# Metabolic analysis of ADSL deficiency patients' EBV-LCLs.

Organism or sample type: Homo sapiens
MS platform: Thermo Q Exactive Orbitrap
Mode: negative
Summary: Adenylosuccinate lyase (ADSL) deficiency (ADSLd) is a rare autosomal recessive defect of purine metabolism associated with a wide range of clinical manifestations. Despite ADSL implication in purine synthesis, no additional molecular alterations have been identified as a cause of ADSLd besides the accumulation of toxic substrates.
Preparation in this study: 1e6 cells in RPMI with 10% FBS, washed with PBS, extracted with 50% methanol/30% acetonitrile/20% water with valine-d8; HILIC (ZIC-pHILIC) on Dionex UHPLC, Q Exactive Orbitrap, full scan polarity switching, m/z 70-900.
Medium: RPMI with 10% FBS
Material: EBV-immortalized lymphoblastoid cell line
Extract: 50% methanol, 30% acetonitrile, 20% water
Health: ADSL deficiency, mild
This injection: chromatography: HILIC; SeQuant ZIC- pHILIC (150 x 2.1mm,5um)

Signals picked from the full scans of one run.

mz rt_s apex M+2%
244.066 345 5.1e4 -
162.960 347 5.2e5 -
165.894 347 4.7e4 -
300.009 348 9.7e4 -
330.862 348 8.0e4 -
134.973 348 6.9e4 -
194.940 348 6.2e4 -
258.982 348 5.6e4 -
158.851 348 4.7e4 -
284.014 348 4.4e4 -
140.919 349 3.4e5 -
302.007 349 1.0e5 -
260.129 349 8.6e4 -
219.140 349 5.0e4 -
169.850 351 5.8e5 -
167.852 351 4.4e5 -
95.980 351 4.1e5 -
85.030 351 4.0e5 -
142.917 351 3.6e5 -
249.782 351 6.9e4 -
171.848 352 2.0e5 -
206.047 352 1.9e5 -
187.098 352 1.7e5 -
156.067 352 1.5e5 -
258.782 352 7.7e4 -
94.993 352 4.5e4 -
124.115 353 5.5e4 -
94.978 353 5.5e4 -
219.209 353 5.1e4 -
290.037 353 5.1e4 -
84.991 354 5.6e4 -
160.949 354 4.7e4 -
259.082 354 4.4e4 -
191.104 356 4.6e4 -
239.093 356 4.5e4 -
76.970 357 3.2e5 -
149.046 357 2.5e5 -
124.117 357 9.5e4 -
290.030 357 8.6e4 -
381.204 357 8.1e4 -
269.103 357 6.2e4 -
172.062 357 4.8e4 -
117.075 358 1.6e5 -
94.984 358 5.8e4 -
139.077 358 4.8e4 -
211.061 359 4.8e4 -
146.966 361 3.0e5 -
330.172 361 5.8e4 -
263.183 361 5.8e4 -
95.980 362 4.3e5 -
298.087 362 3.3e5 -
212.024 362 1.1e5 -
103.015 362 4.6e4 -
124.117 363 1.8e5 -
170.082 363 1.0e5 -
124.130 363 7.2e4 -
203.056 363 5.6e4 -
126.129 363 5.3e4 -
281.140 363 5.0e4 -
124.127 364 1.9e5 -
271.234 364 1.8e5 -
208.104 364 1.1e5 -
183.077 364 1.0e5 -
283.119 364 5.8e4 -
204.088 364 5.8e4 -
125.900 366 3.9e5 -
336.051 366 7.6e4 -
204.913 366 6.8e4 -
230.986 366 6.8e4 -
376.044 366 6.0e4 -
280.983 366 5.3e4 -
222.791 366 4.4e4 -
270.079 367 7.6e4 -
442.015 367 7.0e4 -
220.110 367 6.5e4 -
171.031 367 6.4e4 -
328.156 367 4.9e4 -
136.040 367 4.6e4 -
115.921 367 4.4e4 -
164.114 368 1.8e5 -
125.119 368 9.6e4 -
241.145 368 5.3e4 -
123.116 369 5.0e5 -
134.895 369 3.8e5 -
125.900 371 4.3e5 -
127.897 371 2.0e5 -
126.126 371 1.9e5 -
225.796 371 8.0e4 -
124.109 371 7.6e4 -
135.035 371 7.0e4 -
131.013 371 6.4e4 -
310.994 371 5.9e4 -
124.137 371 5.8e4 -
94.984 371 4.9e4 -
224.093 371 4.7e4 -
223.798 372 1.2e5 -
221.801 372 9.5e4 -
182.080 372 7.6e4 -
220.008 373 2.6e5 -
92.996 373 8.9e4 -
94.977 373 4.5e4 -
286.891 374 6.2e4 -
214.783 374 4.7e4 -
246.898 376 9.0e4 -
109.030 376 6.3e4 -
163.040 376 4.4e4 -
135.024 377 9.4e4 -
182.923 377 7.2e4 -
123.009 377 5.9e4 -
151.061 378 2.4e5 -
180.926 378 1.6e5 -
158.944 378 6.2e4 -
219.190 378 6.0e4 -
293.049 379 5.8e4 -
238.885 379 5.5e4 -
127.015 379 4.7e4 -
172.015 381 1.1e5 -
219.167 381 9.8e4 -
198.892 381 7.6e4 -
200.890 381 7.4e4 -
135.013 381 5.0e4 -
386.973 381 4.8e4 -
94.925 382 3.2e5 -
125.900 382 1.7e5 -
219.209 382 5.3e4 -
140.934 382 4.9e4 -
213.784 382 4.5e4 -
115.059 383 4.7e5 -
308.996 383 2.3e5 -
192.988 383 9.2e4 -
114.050 383 5.1e4 -
178.843 384 5.5e4 -
175.827 384 5.3e4 -
251.918 386 9.7e4 -
172.842 386 8.0e4 -
347.888 386 5.3e4 -
188.041 386 5.3e4 -
346.995 386 5.3e4 -
180.840 386 4.9e4 -
183.139 386 4.5e4 -
346.879 386 4.4e4 -
85.030 387 4.3e5 -
176.843 387 7.1e4 -
197.808 388 3.9e5 -
195.811 388 3.0e5 -
189.035 388 2.9e5 -
199.805 388 2.3e5 -
162.839 388 2.1e5 -
160.842 388 1.9e5 -
247.923 388 1.5e5 -
114.052 388 1.0e5 -
153.869 388 9.4e4 -
174.839 388 7.9e4 -
155.866 388 6.6e4 -
249.920 389 1.8e5 -
419.177 389 1.2e5 -
203.056 389 7.2e4 -
135.895 391 4.5e5 -
75.009 391 2.8e5 -
240.065 391 2.5e5 -
132.900 391 2.2e5 -
226.049 391 1.0e5 -
226.109 391 8.1e4 -
207.088 391 7.3e4 -
114.043 391 7.1e4 -
311.114 391 6.0e4 -
103.999 392 6.2e5 -
259.059 392 6.0e4 -
411.090 392 6.0e4 -
189.040 392 5.6e4 -
284.091 392 5.6e4 -
217.072 392 4.9e4 -
254.044 392 4.4e4 -
120.949 393 8.3e4 -
334.992 393 7.9e4 -
481.886 393 6.3e4 -
231.088 393 5.7e4 -
319.132 393 4.4e4 -
256.060 394 3.6e5 -
96.966 394 1.6e5 -
192.088 394 1.2e5 -
324.763 394 1.2e5 -
261.055 394 9.5e4 -
361.975 394 9.3e4 -
191.020 394 8.1e4 -
244.119 394 7.5e4 -
233.924 394 6.9e4 -
212.936 394 6.4e4 -
254.080 394 5.7e4 -
160.062 394 5.6e4 -
267.076 394 5.4e4 -
283.119 394 5.4e4 -
422.159 394 5.1e4 -
500.636 394 5.0e4 -
423.927 394 4.6e4 -
316.140 394 4.6e4 -
417.180 396 3.1e5 -
266.804 396 2.8e5 -
135.035 396 1.5e5 -
114.060 396 1.4e5 -
258.056 396 1.3e5 -
208.845 396 1.3e5 -
384.719 396 1.1e5 -
272.795 396 1.1e5 -
114.053 396 9.5e4 -
238.049 396 9.4e4 -
388.713 396 8.1e4 -
330.754 396 7.6e4 -
270.075 396 7.5e4 -
223.109 396 7.1e4 -
217.049 396 6.8e4 -
114.068 396 6.4e4 -
406.903 396 5.8e4 -
257.103 396 5.7e4 -
279.053 396 5.2e4 -
313.130 396 4.9e4 -
114.063 396 4.9e4 -
284.775 396 4.8e4 -
242.104 397 1.1e5 -
304.016 397 1.1e5 -
135.014 397 8.2e4 -
386.183 397 7.0e4 -
228.046 397 6.9e4 -
347.138 397 6.0e4 -
156.866 397 5.3e4 -
129.056 398 4.7e5 -
212.929 398 1.9e5 -
210.842 398 1.7e5 -
421.931 398 1.1e5 -
99.009 398 9.7e4 -
212.840 398 9.6e4 -
119.947 398 8.6e4 -
307.167 398 6.9e4 -
446.671 398 6.8e4 -
141.924 398 6.6e4 -
333.112 398 6.3e4 -
290.906 398 5.2e4 -
115.053 398 5.0e4 -
268.801 399 4.7e5 -
270.798 399 3.4e5 -
152.884 399 2.6e5 -
150.887 399 2.5e5 -
154.881 399 1.1e5 -
306.013 399 8.6e4 -
239.004 399 7.7e4 -
216.088 399 5.8e4 -
562.589 399 5.3e4 -
177.034 399 4.7e4 -
224.070 399 4.6e4 -
96.922 401 2.5e5 -
154.869 401 2.3e5 -
326.760 401 2.1e5 -
329.153 401 1.1e5 -
99.926 401 9.8e4 -
444.675 401 9.4e4 -
363.972 401 8.6e4 -
205.075 401 8.4e4 -
366.977 401 7.2e4 -
125.900 401 6.9e4 -
442.678 401 6.1e4 -
190.072 401 5.8e4 -
186.077 401 5.8e4 -
419.934 401 5.6e4 -
245.103 401 5.3e4 -
138.890 401 5.0e4 -
98.957 401 4.6e4 -
188.093 402 3.9e5 -
152.872 402 3.5e5 -
211.931 402 2.7e5 -
328.757 402 1.7e5 -
386.716 402 1.1e5 -
242.062 402 9.5e4 -
100.004 402 7.6e4 -
479.889 402 7.6e4 -
220.083 402 7.3e4 -
80.975 402 6.0e4 -
194.997 402 5.9e4 -
137.001 402 5.1e4 -
208.945 402 4.7e4 -
126.020 402 4.6e4 -
281.140 402 4.5e4 -
142.051 403 3.2e5 -
197.093 403 1.5e5 -
184.061 403 1.3e5 -
189.077 403 1.2e5 -
281.091 403 1.1e5 -
131.046 403 7.9e4 -
108.902 403 7.8e4 -
294.180 403 6.2e4 -
259.097 403 5.7e4 -
312.909 403 5.1e4 -
277.145 403 4.7e4 -
73.030 404 3.8e5 -
138.860 404 2.6e5 -
268.902 404 1.7e5 -
100.971 404 6.7e4 -
502.633 404 6.5e4 -
212.887 404 6.2e4 -
167.071 404 6.2e4 -
297.086 404 6.1e4 -
98.963 404 5.9e4 -
258.075 404 4.9e4 -
504.631 404 4.9e4 -
316.981 404 4.9e4 -
346.879 404 4.7e4 -
200.986 404 4.7e4 -
128.035 406 6.3e5 -
287.912 406 2.1e5 -
270.899 406 1.0e5 -
96.964 406 8.2e4 -
328.169 406 8.0e4 -
178.054 406 6.8e4 -
269.213 406 6.3e4 -
218.067 406 5.8e4 -
259.083 406 5.8e4 -
132.954 407 4.1e5 -
118.952 407 2.0e5 -
98.974 407 1.3e5 -
139.015 407 9.9e4 -
366.887 407 7.7e4 -
96.959 407 6.5e4 -
108.938 407 5.4e4 -
233.103 407 5.4e4 -
271.119 407 4.8e4 -
169.051 407 4.7e4 -
331.150 407 4.7e4 -
111.020 408 3.2e5 -
96.977 408 2.3e5 -
196.065 408 1.2e5 -
289.909 408 1.1e5 -
132.030 408 9.9e4 -
158.082 408 9.7e4 -
185.022 408 7.7e4 -
109.041 408 4.8e4 -
364.890 409 1.5e5 -
146.046 409 8.9e4 -
132.921 409 7.7e4 -
72.993 409 5.5e4 -
131.957 409 5.2e4 -
144.030 409 4.9e4 -
257.103 409 4.8e4 -
103.999 411 6.3e5 -
129.056 411 5.2e5 -
74.962 411 4.0e5 -
76.959 411 1.6e5 -
137.892 411 1.5e5 -
96.980 411 1.1e5 -
88.004 411 9.4e4 -
139.023 411 8.3e4 -
224.093 411 4.9e4 -
176.826 412 2.3e5 -
85.004 412 1.8e5 -
250.835 412 6.5e4 -
105.019 412 5.4e4 -
168.067 412 4.8e4 -
180.840 412 4.7e4 -
181.062 412 4.5e4 -
141.924 412 4.5e4 -
227.057 412 4.4e4 -
174.829 413 6.1e5 -
111.020 413 3.8e5 -
154.037 413 7.2e4 -
198.892 415 1.1e5 -
214.783 415 9.9e4 -
224.013 415 9.9e4 -
198.023 415 6.7e4 -
180.926 416 1.9e5 -
216.781 416 8.5e4 -
200.890 416 8.3e4 -
238.885 416 7.0e4 -
102.020 416 6.6e4 -
158.944 416 6.3e4 -
212.786 416 6.0e4 -
213.150 416 5.2e4 -
175.826 416 4.7e4 -
144.975 417 3.3e5 -
213.784 417 1.7e5 -
215.781 417 1.0e5 -
286.891 417 7.1e4 -
182.923 417 6.4e4 -
219.141 417 6.3e4 -
151.076 417 4.4e4 -
112.041 418 1.9e5 -
246.898 418 9.7e4 -
211.786 418 8.6e4 -
219.190 420 5.7e4 -
94.977 420 4.6e4 -
130.087 421 3.1e5 -
243.062 421 8.2e4 -
101.024 422 3.5e5 -
168.078 422 7.0e4 -
71.014 423 1.6e5 -
283.069 423 6.3e4 -
118.005 423 5.7e4 -
222.791 423 4.6e4 -
76.970 425 2.9e5 -
245.043 425 7.6e4 -
241.109 425 4.7e4 -
111.020 426 6.1e5 -
116.929 426 3.9e5 -
